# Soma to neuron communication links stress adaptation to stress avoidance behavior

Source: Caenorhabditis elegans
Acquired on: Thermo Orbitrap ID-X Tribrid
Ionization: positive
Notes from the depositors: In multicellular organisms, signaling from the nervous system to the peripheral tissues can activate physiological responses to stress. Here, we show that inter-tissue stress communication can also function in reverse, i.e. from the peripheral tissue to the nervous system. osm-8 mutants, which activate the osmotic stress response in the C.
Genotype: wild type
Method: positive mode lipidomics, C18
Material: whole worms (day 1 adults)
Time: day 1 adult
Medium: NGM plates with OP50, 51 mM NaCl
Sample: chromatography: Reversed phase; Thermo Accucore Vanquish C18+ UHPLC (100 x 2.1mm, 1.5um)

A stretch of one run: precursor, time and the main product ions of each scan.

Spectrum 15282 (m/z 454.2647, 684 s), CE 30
above 30% of base peak:
87.4850, 112.8382, 209.2080, 223.2367

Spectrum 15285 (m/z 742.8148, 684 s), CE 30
above 30% of base peak:
95.4679, 169.2783, 184.0732, 247.2100

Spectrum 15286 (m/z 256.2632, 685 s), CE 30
above 30% of base peak:
256.2628
10-30%:
122.2708, 137.1529, 249.7859

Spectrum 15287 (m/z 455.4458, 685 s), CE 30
above 30% of base peak:
69.0697, 84.9599, 152.8131, 174.1611

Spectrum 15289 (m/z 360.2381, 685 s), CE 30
above 30% of base peak:
55.5702, 58.1690, 81.4610, 175.2917, 267.3610, 350.4916

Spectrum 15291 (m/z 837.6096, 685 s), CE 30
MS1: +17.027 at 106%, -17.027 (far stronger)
above 30% of base peak:
184.0730
10-30%:
185.0772
below 10%:
104.2416, 190.9221

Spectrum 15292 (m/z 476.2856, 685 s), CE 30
above 30% of base peak:
72.8824, 91.8664, 157.5208, 213.3735, 278.1921

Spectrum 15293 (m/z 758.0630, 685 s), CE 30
above 30% of base peak:
184.0731

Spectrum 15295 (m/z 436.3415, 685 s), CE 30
above 30% of base peak:
54.7293, 58.5044, 65.6066, 76.7863, 87.1620, 210.0636, 373.4083

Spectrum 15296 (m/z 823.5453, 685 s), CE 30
above 30% of base peak:
184.0731
10-30%:
185.0764
below 10%:
86.0961

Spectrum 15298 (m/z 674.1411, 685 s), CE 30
above 30% of base peak:
94.3400, 108.6392, 113.3597, 155.2066, 643.5117

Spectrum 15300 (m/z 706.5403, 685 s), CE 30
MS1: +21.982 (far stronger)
above 30% of base peak:
90.4619, 99.7693, 366.7588

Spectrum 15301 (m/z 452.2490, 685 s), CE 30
above 30% of base peak:
84.1348, 111.5975, 168.9649, 420.4673

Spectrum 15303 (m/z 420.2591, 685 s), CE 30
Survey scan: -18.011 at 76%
above 30% of base peak:
63.8864, 84.9936, 282.7700, 329.3412

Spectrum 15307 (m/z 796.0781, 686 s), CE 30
above 30% of base peak:
184.0733

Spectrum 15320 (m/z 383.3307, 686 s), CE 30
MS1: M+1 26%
above 30% of base peak:
96.9665, 383.3296
10-30%:
56.2065, 106.6668, 262.7495

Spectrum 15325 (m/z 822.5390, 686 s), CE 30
above 30% of base peak:
184.0732

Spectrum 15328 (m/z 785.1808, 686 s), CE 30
above 30% of base peak:
184.0732
below 10%:
185.0765

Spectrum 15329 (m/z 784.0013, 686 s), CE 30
above 30% of base peak:
184.0733

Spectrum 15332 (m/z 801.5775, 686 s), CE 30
above 30% of base peak:
184.0733
10-30%:
98.5266, 117.6939, 146.9820, 208.4681, 566.9744

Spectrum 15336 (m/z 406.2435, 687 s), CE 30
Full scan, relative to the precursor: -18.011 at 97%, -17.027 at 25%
above 30% of base peak:
63.0597, 64.8053, 175.2534

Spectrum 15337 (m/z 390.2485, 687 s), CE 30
above 30% of base peak:
149.0231
10-30%:
137.0003, 164.1219, 170.1348

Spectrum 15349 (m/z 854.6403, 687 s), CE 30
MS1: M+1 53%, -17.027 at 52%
above 30% of base peak:
184.0734
below 10%:
277.9517, 381.3982

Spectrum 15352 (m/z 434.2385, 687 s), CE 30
above 30% of base peak:
69.1379, 69.6007, 83.0230

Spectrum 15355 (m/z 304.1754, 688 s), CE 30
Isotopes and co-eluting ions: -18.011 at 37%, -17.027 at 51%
above 30% of base peak:
53.3036, 55.1925, 77.2034, 107.9693, 151.8569, 209.4915, 233.1479

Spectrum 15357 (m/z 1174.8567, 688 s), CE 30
above 30% of base peak:
184.0739
10-30%:
320.9201, 355.9116, 519.4731, 667.6717

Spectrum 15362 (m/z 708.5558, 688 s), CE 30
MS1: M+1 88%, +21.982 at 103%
above 30% of base peak:
79.6158, 86.8184, 99.3129, 109.4538, 146.9818, 173.8243, 260.5781, 393.4525

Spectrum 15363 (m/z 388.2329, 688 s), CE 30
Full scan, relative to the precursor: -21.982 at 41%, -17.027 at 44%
above 30% of base peak:
65.6609, 72.3067, 88.1124, 128.4941, 152.1632, 176.9730

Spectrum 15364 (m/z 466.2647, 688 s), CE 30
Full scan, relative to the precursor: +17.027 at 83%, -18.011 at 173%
above 30% of base peak:
322.8212, 409.6947, 438.9821

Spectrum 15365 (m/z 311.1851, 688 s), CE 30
above 30% of base peak:
65.9140, 74.2173
